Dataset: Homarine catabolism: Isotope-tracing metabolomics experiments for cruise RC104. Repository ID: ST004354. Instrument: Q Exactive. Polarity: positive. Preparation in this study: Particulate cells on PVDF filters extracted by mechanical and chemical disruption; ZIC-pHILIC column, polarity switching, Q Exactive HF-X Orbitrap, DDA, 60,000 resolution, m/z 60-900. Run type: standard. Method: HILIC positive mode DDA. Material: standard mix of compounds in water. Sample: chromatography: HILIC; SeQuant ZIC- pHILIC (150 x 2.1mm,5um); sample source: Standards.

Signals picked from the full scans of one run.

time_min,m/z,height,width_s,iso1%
1.74,256.1330,1.0e4,28,-
1.79,99.0921,2.3e4,30,-
1.81,138.0549,1.3e4,25,-
1.83,244.1906,2.3e4,21,-
1.83,289.2483,1.2e4,24,-
1.83,584.3420,8.6e3,29,-
1.83,209.1648,7.3e3,111,-
1.86,395.2386,2.1e4,21,-
1.86,293.0930,1.2e4,11,-
1.86,215.0889,7.6e3,7,-
1.86,244.1179,7.3e3,45,-
1.89,332.1700,2.2e4,19,-
1.89,123.1170,9.0e3,40,-
1.89,95.0495,8.2e3,85,-
1.89,169.1223,7.9e3,46,-
1.89,182.1903,6.8e3,16,-
1.89,337.2524,6.7e3,21,-
1.89,385.3615,6.6e3,55,-
1.89,302.1960,6.6e3,15,-
1.89,315.1582,6.5e3,31,-
1.91,130.0652,2.3e4,30,-
1.91,554.2553,2.1e4,24,-
1.91,157.1416,1.3e4,26,-
1.91,213.0945,1.1e4,37,-
1.91,300.2015,7.5e3,25,-
1.93,619.3621,2.8e4,21,31
1.93,239.1420,8.6e3,13,-
1.93,749.3682,8.4e3,29,-
1.93,515.3150,8.3e3,21,-
1.93,289.1755,7.8e3,68,-
1.93,151.1117,6.8e3,34,-
1.93,170.1539,6.5e3,44,-
1.96,555.3074,3.1e4,26,34
1.96,664.4201,1.4e4,16,-
1.96,143.1067,1.4e4,24,-
1.96,154.1226,1.3e4,19,-
1.96,727.3864,9.2e3,21,-
1.96,577.3513,6.7e3,15,-
1.96,222.1487,6.7e3,75,-
1.96,151.1229,6.5e3,41,-
1.98,583.3384,2.4e4,29,-
1.98,641.3439,1.0e4,32,-
1.98,167.1066,9.1e3,44,-
1.98,107.0858,7.9e3,38,-
2.01,538.2684,1.9e4,24,31
2.01,576.2367,1.0e4,29,-
2.01,531.3098,9.9e3,19,-
2.01,125.0962,7.5e3,34,-
2.01,215.0886,7.2e3,15,-
2.01,275.2772,6.8e3,26,-
2.03,561.2661,1.8e4,32,-
2.03,312.2295,1.7e4,25,-
2.03,239.1487,8.1e3,19,-
2.03,555.2580,6.9e3,22,-
2.06,152.1069,7.2e3,54,-
2.06,252.1229,7.0e3,10,-
2.06,150.0914,6.8e3,40,-
2.06,578.2608,6.7e3,25,-
2.15,212.1492,6.6e3,21,-
2.20,234.1348,1.4e4,16,-
2.20,242.0068,7.8e3,13,-
2.23,195.1227,2.3e4,21,-
2.23,172.1331,7.3e3,65,-
2.25,212.0327,7.4e3,24,-
2.28,148.0603,1.9e4,9,-
2.30,204.1229,1.4e4,7,-
2.30,316.1881,7.6e3,28,-
2.30,400.8872,7.2e3,10,-
2.33,144.9274,2.7e4,25,-
2.33,319.0544,1.8e4,16,-
2.33,202.1801,1.5e4,13,-
2.33,243.0875,9.4e3,12,-
2.33,123.9408,9.3e3,27,-
2.33,256.0588,7.9e3,38,-
2.35,110.0603,1.7e4,19,-
2.35,138.0913,1.7e4,22,-
2.35,353.1915,1.5e4,6,-
2.35,187.1440,9.5e3,53,-
2.35,124.0758,8.9e3,25,-
2.35,265.0694,8.0e3,13,-
2.35,136.0757,7.0e3,16,-
2.38,358.1105,3.3e4,6,-
2.38,308.1336,2.7e4,7,-
2.38,155.0118,2.3e4,6,-
2.38,290.1231,1.7e4,7,-
2.38,549.3201,1.6e4,7,-
2.38,156.1019,1.5e4,10,-
2.38,98.0604,1.2e4,6,-
2.38,181.0259,1.1e4,18,-
2.38,359.1345,8.1e3,9,-
2.38,245.1395,7.8e3,7,-
2.40,206.1386,3.1e4,10,-
2.40,84.0449,2.5e4,7,-
2.40,188.1280,1.8e4,6,-
2.40,170.1174,1.7e4,10,-
2.40,235.0803,1.4e4,75,-
2.40,101.0794,1.3e4,50,-
2.40,186.9439,1.2e4,24,-
2.40,174.1124,1.1e4,7,-
2.40,152.0705,1.0e4,13,-
2.40,142.0862,7.4e3,34,-
2.40,231.2510,7.3e3,57,-
2.42,122.0064,1.9e4,51,-
2.42,335.1185,1.6e4,6,-
2.42,401.1326,1.6e4,7,-
2.42,154.0862,1.5e4,20,-
2.42,206.0190,1.5e4,7,-
2.42,112.0396,1.3e4,6,-
2.42,83.0558,1.1e4,16,-
2.42,82.0657,1.1e4,21,-
2.42,120.9724,1.0e4,21,-
2.45,191.1389,3.3e4,20,-
2.45,165.0702,2.5e4,45,-
2.45,250.1034,2.2e4,10,-
2.45,249.0695,1.8e4,9,-
2.45,357.1006,1.7e4,7,-
2.45,230.0375,1.6e4,7,-
2.45,248.0354,1.5e4,7,-
2.45,275.0223,1.3e4,7,-
2.45,163.0328,8.6e3,43,-
2.45,158.0811,8.6e3,76,-
2.45,162.9844,7.9e3,47,-
2.45,137.9838,7.3e3,53,-
2.48,94.5459,2.4e4,76,-
2.48,168.0631,1.6e4,28,-
2.48,275.0908,8.0e3,44,-
2.48,115.5573,6.6e3,34,-
2.50,314.0642,1.6e4,33,-
2.50,336.0462,1.2e4,38,-
2.50,182.0236,1.0e4,25,-
2.52,94.5464,2.3e4,29,-
2.52,82.5377,8.0e3,20,-
2.55,111.0394,1.0e4,31,-
2.55,195.1226,7.9e3,14,-
2.55,115.0592,7.8e3,108,-
2.55,113.0712,7.2e3,93,-
2.57,88.0955,1.6e4,77,-
2.60,338.0675,2.7e4,20,-
2.60,248.1603,2.1e4,25,-
2.60,293.0097,1.5e4,20,-
2.60,128.0707,1.4e4,51,-
2.60,229.0491,1.3e4,22,-
2.62,95.0496,9.4e3,48,-
2.62,318.1119,8.1e3,59,-
2.62,147.0804,6.9e3,40,-
2.64,215.1423,2.4e4,18,-
2.64,270.0755,2.2e4,25,-
2.64,184.9645,1.7e4,32,-
2.64,330.9656,1.3e4,28,-
2.64,172.0603,1.2e4,42,-
2.64,241.1327,1.1e4,22,-
2.64,323.1957,9.6e3,20,-
2.64,442.2247,6.8e3,10,-
2.67,124.0411,3.0e4,9,-
2.67,210.0171,2.3e4,32,-
2.67,192.0664,2.0e4,30,-
2.67,361.1433,1.9e4,15,-
2.67,380.0781,1.4e4,41,-
2.69,157.1699,2.9e4,117,-
2.69,520.3550,1.7e4,51,37
2.69,334.0236,8.0e3,16,-
2.72,228.0149,1.6e4,26,-
2.74,94.5463,2.4e4,33,-
2.74,126.0526,6.6e3,47,-
2.77,208.9831,1.2e4,36,-
2.81,125.0598,8.3e3,29,-
2.84,124.0412,2.8e4,50,-
2.84,124.0524,2.1e4,29,-
2.84,277.0439,6.8e3,39,-
2.89,119.0605,1.4e4,26,-
2.91,195.1226,7.5e3,15,-
2.94,253.9680,1.5e4,45,-
2.98,96.0448,1.2e4,40,-
2.98,206.0190,6.8e3,37,-
3.03,295.0333,9.6e3,20,-
3.08,316.0878,1.2e4,22,-
3.13,154.1185,7.8e3,19,-
3.18,303.1085,9.5e3,31,-
3.20,82.8656,6.8e3,30,-
3.22,392.2872,7.0e3,79,-
3.24,150.0399,1.9e4,36,-
3.24,156.1383,8.8e3,15,-
3.24,193.0947,8.4e3,65,-
3.26,168.0688,1.4e4,51,-
3.26,230.0382,1.2e4,24,-
3.26,86.0799,1.1e4,15,-
3.26,121.0398,8.7e3,11,-
3.26,212.0405,8.4e3,18,-
3.29,140.0818,1.4e4,8,-
3.29,249.0831,1.3e4,22,-
3.29,215.0888,1.2e4,16,-
3.29,108.0578,1.0e4,40,-
3.29,275.0226,9.2e3,25,-
3.29,246.2427,6.9e3,35,-
3.31,316.1881,1.7e4,41,-
3.31,216.0664,1.1e4,34,-
3.31,121.0887,8.5e3,22,-
3.33,150.0484,2.7e4,9,-
3.33,150.0449,2.6e4,8,-
3.33,60.0580,1.4e4,14,-
3.33,128.0708,1.3e4,14,-
3.33,396.3944,1.1e4,8,-
3.33,256.0588,1.1e4,16,-
3.33,212.0327,7.0e3,31,-
3.36,123.9409,1.7e4,43,-
3.36,186.9439,1.3e4,8,-
3.36,101.0794,8.6e3,8,-
3.36,68.0502,7.2e3,55,-
3.38,83.0473,1.1e4,34,-
3.38,83.0748,7.5e3,40,-
3.40,83.0561,2.7e4,33,-
3.40,610.1839,1.1e4,8,-
3.42,121.0510,2.6e4,21,-
3.42,149.0696,2.5e4,28,-
3.42,67.0423,2.3e4,21,-
3.42,151.0921,2.2e4,12,-
3.42,213.0944,1.5e4,17,-
3.42,131.1624,1.1e4,13,-
3.42,420.3313,1.1e4,24,-
3.44,106.0403,1.8e4,16,-
3.44,139.0502,1.7e4,43,-
3.46,150.5525,2.8e4,30,-
3.46,119.0354,2.6e4,9,-
3.46,120.0431,2.0e4,14,-
3.46,126.0913,7.8e3,12,-
3.48,148.9934,2.4e4,36,-
3.48,78.9563,1.8e4,22,-
3.48,102.1281,1.0e4,27,-
3.48,258.2789,1.0e4,37,-
3.51,487.4114,2.3e4,25,-
3.51,253.0255,2.3e4,22,-
3.51,60.0582,2.1e4,9,-
3.51,150.6019,1.7e4,20,-
3.51,74.0607,1.5e4,33,-
3.51,108.0577,1.3e4,30,-
3.51,191.1039,1.2e4,14,-
3.51,95.0495,9.9e3,37,-
3.53,149.9468,2.0e4,10,-
3.53,150.0368,1.7e4,13,-
3.57,60.0451,2.4e4,34,-
3.57,285.0979,2.2e4,33,-
3.57,708.5108,1.6e4,14,-
3.57,126.0775,9.6e3,14,-
3.59,361.1649,1.9e4,26,-
3.59,195.1227,1.5e4,31,-
3.62,172.0601,1.8e4,13,-
3.62,150.0267,1.7e4,29,-
3.62,109.1014,1.7e4,9,-
3.62,96.0560,1.5e4,31,-
3.62,149.1168,1.2e4,18,-
3.62,212.0325,1.2e4,19,-
3.62,475.2967,1.1e4,23,-
3.62,140.0817,1.1e4,24,-
3.62,209.0518,1.0e4,24,-
3.64,140.0106,1.2e4,52,-
3.64,135.0665,1.1e4,21,-
3.65,250.0508,2.7e4,114,-
3.65,83.0657,2.6e4,60,-
3.65,150.1034,2.3e4,9,-
3.65,87.0558,6.8e3,47,-
3.68,319.0544,2.0e4,54,-
3.68,150.2481,1.9e4,11,-
3.68,144.1019,1.5e4,56,-
3.68,294.2062,1.5e4,10,-
3.68,128.0707,1.5e4,26,-
3.68,176.1433,1.3e4,18,-
3.68,187.1264,1.2e4,18,-
3.68,186.9439,9.3e3,14,-
3.68,83.0749,8.8e3,36,-
3.68,83.2569,7.8e3,34,-
3.68,242.1576,7.3e3,10,-
3.70,216.0960,1.2e4,11,-
3.70,227.1542,8.8e3,25,-
3.72,236.0731,1.2e4,28,-
3.72,493.3270,1.1e4,22,-
3.72,106.9719,8.6e3,16,-
3.72,225.1960,8.1e3,22,-
3.72,106.0403,7.7e3,12,-
3.75,156.1384,1.1e4,17,-
3.75,304.2844,1.1e4,15,-
3.75,358.2334,9.6e3,10,-
3.75,268.1541,8.1e3,15,-
3.75,181.1626,8.1e3,33,-
3.75,275.0908,8.0e3,18,-
3.75,79.9903,7.4e3,16,-
3.77,83.0560,2.1e4,15,-
3.77,155.1178,1.3e4,79,-
3.77,82.8657,7.2e3,62,-
3.77,126.0914,7.0e3,52,-
3.80,203.1025,3.0e4,30,-
3.80,135.0150,1.1e4,23,-
3.80,216.0220,9.4e3,8,-
3.80,191.1641,6.6e3,68,-
3.82,248.1603,2.0e4,37,-
3.82,170.1539,7.2e3,17,-
3.82,396.3582,6.9e3,68,-
3.84,215.0892,1.4e4,46,-
3.84,150.0484,1.3e4,12,-
3.84,109.0763,9.8e3,145,-
3.84,213.0938,9.1e3,17,-
3.84,112.0620,8.2e3,94,-
3.86,116.0708,1.8e4,48,-
3.86,318.1119,9.9e3,14,-
3.86,84.0671,7.3e3,32,-
3.86,128.1071,6.7e3,29,-
3.88,176.0352,1.1e4,35,-
3.88,121.0888,8.4e3,102,-
3.88,211.1693,8.2e3,45,-
3.88,231.2511,7.9e3,48,-
3.88,245.0954,7.8e3,19,-
3.88,261.1432,7.3e3,23,-
3.88,278.2024,6.6e3,132,-
3.91,240.1705,1.1e4,14,-
3.91,186.1853,1.1e4,10,-
3.91,95.0495,9.3e3,7,-
3.91,93.0219,8.6e3,69,-
3.91,385.3615,6.6e3,15,-
3.93,94.5471,1.7e4,13,-
3.93,194.9675,8.6e3,17,-
3.93,212.0739,7.1e3,14,-
3.96,239.9525,1.5e4,11,-
3.96,156.9984,1.3e4,14,-
3.98,199.1110,2.7e4,23,-
3.98,366.0626,1.7e4,32,-
3.98,213.0946,1.1e4,23,-
3.98,101.0795,1.0e4,27,-
3.98,267.0021,7.2e3,10,-
4.03,520.3550,2.3e4,25,-
4.03,170.9488,1.9e4,30,-
4.03,498.0482,7.1e3,23,-
4.03,156.9707,6.7e3,23,-
4.05,113.0348,2.2e4,22,-
4.05,302.9344,1.7e4,25,-
4.05,144.1382,1.1e4,59,-
4.08,255.0677,2.3e4,16,-
4.08,260.0232,2.3e4,18,-
4.08,128.0377,1.9e4,15,-
4.08,83.0562,1.8e4,28,-
4.08,144.1746,1.4e4,27,-
4.08,312.2295,1.1e4,42,-
4.08,368.0419,9.8e3,22,-
4.08,391.1177,9.2e3,18,-
4.08,150.1124,8.6e3,19,-
4.08,272.0942,8.1e3,13,-
4.08,156.0688,7.8e3,16,-
4.08,283.0990,6.9e3,15,-
4.10,196.0015,2.3e4,29,-
4.10,384.2195,2.1e4,18,-
4.10,256.0599,1.7e4,26,-
4.10,288.0543,1.5e4,16,-
4.10,372.1831,1.2e4,16,-
4.10,521.3585,8.6e3,28,-
4.10,282.0051,8.3e3,16,-
4.13,311.1303,2.9e4,16,-
4.13,215.0334,1.3e4,26,-
4.13,666.3113,1.2e4,9,-
4.13,511.2499,9.7e3,13,-
4.13,196.0803,8.4e3,73,-
4.13,149.1284,8.1e3,19,-
4.13,145.0642,8.0e3,10,-
4.13,326.0102,7.7e3,16,-
4.13,418.9461,7.7e3,19,-
4.13,392.2874,7.3e3,72,-
4.13,288.9563,7.2e3,22,-
4.15,414.1937,3.0e4,15,-
4.15,178.0508,3.0e4,26,-
4.15,245.1131,2.9e4,35,-
4.15,264.9785,2.5e4,19,-
4.18,118.1229,3.0e4,39,-
4.18,95.0495,9.7e3,42,-
4.18,98.0605,9.5e3,47,-
4.18,610.1835,7.5e3,58,-
4.18,126.0527,7.5e3,33,-
4.18,148.0392,7.4e3,109,-
4.20,222.1487,7.6e3,32,-
4.22,213.9994,8.0e3,13,-
4.22,309.1801,7.5e3,23,-
4.25,195.1228,1.0e4,26,-
4.25,227.1171,8.1e3,29,-
4.30,343.9820,1.5e4,20,-
4.30,286.0331,9.9e3,33,-
4.32,413.2096,1.4e4,21,-
4.32,367.0579,8.7e3,20,-
4.32,390.1335,7.6e3,19,-
4.35,154.0473,9.8e3,25,-
4.35,308.0150,8.8e3,32,-
4.40,176.0294,3.3e4,23,-
4.40,146.0811,1.3e4,38,-
4.40,236.0879,8.6e3,23,-
4.42,91.0547,2.0e4,48,-
4.42,177.1233,1.2e4,26,-
4.45,114.0552,7.9e3,49,-
4.45,203.9937,6.6e3,13,-
4.50,152.0705,1.4e4,33,-
4.54,182.0117,1.4e4,25,-
4.54,394.3524,6.8e3,35,-
4.56,94.5457,2.4e4,6,-
4.56,199.0383,8.3e3,19,-
4.56,225.9755,7.9e3,25,-
4.56,132.0557,7.5e3,43,-
